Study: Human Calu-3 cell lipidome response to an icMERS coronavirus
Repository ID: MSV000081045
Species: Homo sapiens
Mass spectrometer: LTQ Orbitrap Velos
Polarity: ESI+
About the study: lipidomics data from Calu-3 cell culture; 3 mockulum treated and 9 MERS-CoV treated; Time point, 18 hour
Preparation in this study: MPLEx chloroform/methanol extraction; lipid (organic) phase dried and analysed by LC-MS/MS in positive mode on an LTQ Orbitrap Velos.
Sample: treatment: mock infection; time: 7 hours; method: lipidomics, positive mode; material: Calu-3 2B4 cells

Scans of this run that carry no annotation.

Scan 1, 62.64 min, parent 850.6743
s, above 25% of base peak:
184.0727, 850.6702
w, below 5%:
667.6173

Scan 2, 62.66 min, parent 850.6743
s, above 25% of base peak:
184.0455, 709.7186, 791.6992
m, 5-25%:
790.6928

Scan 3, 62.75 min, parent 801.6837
s, above 25% of base peak:
183.9610
m, 5-25%:
660.6320, 783.6548
w, below 5%:
184.8708

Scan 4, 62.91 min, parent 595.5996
s, above 25% of base peak:
310.3853, 311.3588, 328.4013
m, 5-25%:
312.3530, 327.3881, 329.3846, 576.7259, 577.7028

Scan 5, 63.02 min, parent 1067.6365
s, above 25% of base peak:
843.3900, 899.4525, 955.5148
m, 5-25%:
787.3272, 844.3928, 900.4548, 956.5154, 1011.5775

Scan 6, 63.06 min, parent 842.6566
s, above 25% of base peak:
184.0168, 787.4112
m, 5-25%:
657.6831, 783.6373, 824.8049
w, below 5%:
680.7474

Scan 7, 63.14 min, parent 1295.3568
s, above 25% of base peak:
355.2245, 430.2059, 1236.8369, 1260.3059, 1261.2815, 1278.3373, 1279.1442
m, 5-25%:
281.1018, 341.3072, 371.3074, 414.9953, 429.2722, 503.3784, 505.1135, 612.7811, 782.6863, 822.6385, 997.7992, 1041.8804, 1095.3154, 1138.2235, 1189.3815, 1235.7749, 1251.2062, 1252.1726, 1258.6848, 1279.9874, 1287.6198

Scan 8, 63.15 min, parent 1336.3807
s, above 25% of base peak:
492.2160, 521.5693, 737.5855, 746.4949, 924.7123, 964.7126, 973.2065, 993.3102, 1024.8392, 1052.8911, 1116.9202, 1172.4718, 1176.0562, 1198.2827, 1218.7251, 1238.9644, 1250.1104, 1252.0580, 1260.9683, 1275.3059, 1276.9974, 1278.2366, 1281.0668, 1287.8876, 1289.1788, 1319.1522, 1320.3027, 1321.7979

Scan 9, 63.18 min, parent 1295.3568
s, above 25% of base peak:
281.0628, 342.0529, 355.1192, 429.1882, 504.1860, 666.5590, 796.7003, 801.6202, 890.4001, 952.8526, 974.7634, 1165.0833, 1210.7399, 1234.1204, 1235.2040, 1251.0624, 1259.5725, 1260.4279, 1275.2612, 1277.0802, 1277.9883
m, 5-25%:
430.1484, 785.3505, 960.2384, 1010.2570, 1097.0050, 1221.7424, 1236.2045

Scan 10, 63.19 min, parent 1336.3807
s, above 25% of base peak:
1053.7371, 1248.0525, 1265.0809, 1275.9470, 1276.8364, 1308.2968, 1318.0668, 1318.8601
m, 5-25%:
276.9170, 703.5557, 728.5007, 836.6349, 853.4633, 896.7899, 898.9365, 908.7408, 912.9041, 971.5894, 981.6780, 998.3010, 1064.2086, 1068.8291, 1091.8535, 1193.2958, 1250.0245, 1272.9083, 1284.2362, 1299.9294

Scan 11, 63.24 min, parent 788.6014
s, above 25% of base peak:
183.9525, 647.6120
m, 5-25%:
603.5518

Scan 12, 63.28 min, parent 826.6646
s, above 25% of base peak:
184.0323, 627.6030, 685.7033, 767.6868
m, 5-25%:
725.5442, 766.6870
w, below 5%:
221.9701, 808.7234

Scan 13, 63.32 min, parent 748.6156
s, above 25% of base peak:
184.0292
m, 5-25%:
364.2737, 607.7421
w, below 5%:
184.9376, 385.3494, 730.7571

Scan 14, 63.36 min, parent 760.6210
s, above 25% of base peak:
619.6370
m, 5-25%:
184.0133, 365.2772, 392.3165, 393.3137, 420.3613, 421.3565, 422.3493, 742.6664
w, below 5%:
364.2854

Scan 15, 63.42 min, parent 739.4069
s, above 25% of base peak:
347.3314, 365.3079, 722.1587
m, 5-25%:
339.9749, 614.6164, 618.6266, 619.6318, 640.6531, 641.6035
w, below 5%:
592.6490

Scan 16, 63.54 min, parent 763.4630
s, above 25% of base peak:
184.0278, 389.4314, 407.4280
m, 5-25%:
281.0382, 282.0671, 283.0574, 284.1455, 322.0500, 431.1649, 432.1882, 505.2061, 506.1742, 507.1914, 508.1989, 578.6227, 620.7455, 621.7059, 622.7965, 665.6939, 745.9142, 746.5565
w, below 5%:
285.0560, 430.1492, 433.2095

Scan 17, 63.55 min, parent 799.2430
s, above 25% of base peak:
184.0335, 657.7847, 739.6797, 781.7671
m, 5-25%:
591.7703, 615.6772, 618.3315, 658.7542, 738.6448, 740.6663, 755.7023, 756.7034, 780.8369
w, below 5%:
614.7136

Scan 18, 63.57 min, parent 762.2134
s, above 25% of base peak:
184.0726
m, 5-25%:
147.0650, 149.0443, 185.0763, 221.0836, 223.0798, 281.0498, 282.0505, 283.0471, 299.0604, 301.0576, 341.0164, 342.0171, 343.0138, 357.0663, 361.0245, 417.0328
w, below 5%:
151.0411, 284.0479, 344.0144

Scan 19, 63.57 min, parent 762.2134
s, above 25% of base peak:
184.0168, 281.0239, 282.0307, 283.0361, 431.1197, 433.1023, 505.1513, 506.1663, 507.1382, 620.6842
m, 5-25%:
185.0072, 284.0070, 284.9936, 298.9533, 301.0171, 341.0175, 342.0266, 343.0362, 357.0832, 417.1445, 429.1249, 430.1251, 432.1296, 503.1833, 504.2280, 619.7895, 621.6839, 745.0239

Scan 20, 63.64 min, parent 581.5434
s, above 25% of base peak:
239.1595, 240.1869, 267.2200, 268.2340, 313.2492, 563.6069
m, 5-25%:
123.0084, 137.0305, 151.0546, 249.1979, 250.2143, 339.2897, 545.5223, 562.7880
w, below 5%:
165.0481, 221.1601, 257.1671, 269.2299

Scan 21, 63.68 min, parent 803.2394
s, above 25% of base peak:
183.9949, 661.6666
m, 5-25%:
184.9535, 662.6478
w, below 5%:
785.7299

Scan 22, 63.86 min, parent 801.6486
s, above 25% of base peak:
184.0044
m, 5-25%:
184.9733, 741.6954

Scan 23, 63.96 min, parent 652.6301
s, above 25% of base peak:
634.6465
m, 5-25%:
266.2832, 284.2938, 294.3137, 312.3251, 340.3558, 368.3875
w, below 5%:
97.1006, 616.6353

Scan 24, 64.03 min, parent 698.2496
s, above 25% of base peak:
147.0651, 149.0443, 207.0316, 221.0836, 225.0420, 281.0499
m, 5-25%:
239.0940, 295.1020, 299.0602, 311.2934, 355.0680
w, below 5%:
209.0105

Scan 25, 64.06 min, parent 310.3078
s, above 25% of base peak:
275.2425, 292.3103, 293.3304
m, 5-25%:
123.0932, 184.0452, 192.1514, 212.1285, 222.1670, 240.2111, 250.0927, 251.2622, 252.1204, 253.1517, 254.2993, 265.0756, 268.2781
w, below 5%:
137.0717, 177.1339, 191.2188, 198.1654, 294.2963

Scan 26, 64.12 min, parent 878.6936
s, above 25% of base peak:
183.9387, 737.6960
m, 5-25%:
695.7372, 736.7356, 796.6661, 818.6913, 819.6298
w, below 5%:
184.8420, 860.7294

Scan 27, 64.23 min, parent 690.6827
s, above 25% of base peak:
496.5983, 565.3655, 579.4131, 632.6510, 672.6167, 673.6464
m, 5-25%:
183.9976, 439.3080, 453.2412, 549.5222, 630.7470, 655.6521
w, below 5%:
265.3208, 350.9388, 352.3066

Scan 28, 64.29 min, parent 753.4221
s, above 25% of base peak:
361.3904, 379.4053, 736.3434
m, 5-25%:
340.0130
w, below 5%:
735.3109

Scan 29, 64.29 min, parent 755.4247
s, above 25% of base peak:
379.3549, 380.4023, 381.3953, 738.4789
m, 5-25%:
339.9954, 341.0526, 342.0156, 360.7711, 362.4177, 363.4259, 737.4854

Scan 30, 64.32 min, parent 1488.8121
s, above 25% of base peak:
734.3766, 785.2572, 867.5339, 1037.3348, 1052.9142, 1217.2018, 1239.5703, 1253.1365, 1373.4559, 1429.2627, 1443.3007, 1470.6876, 1471.4125
m, 5-25%:
602.6172, 604.5518, 775.7745, 847.2594, 874.5297, 875.5305, 880.6191, 1009.1816, 1060.8617, 1210.9587, 1258.8767, 1344.8491, 1359.3600, 1425.9703, 1472.5721
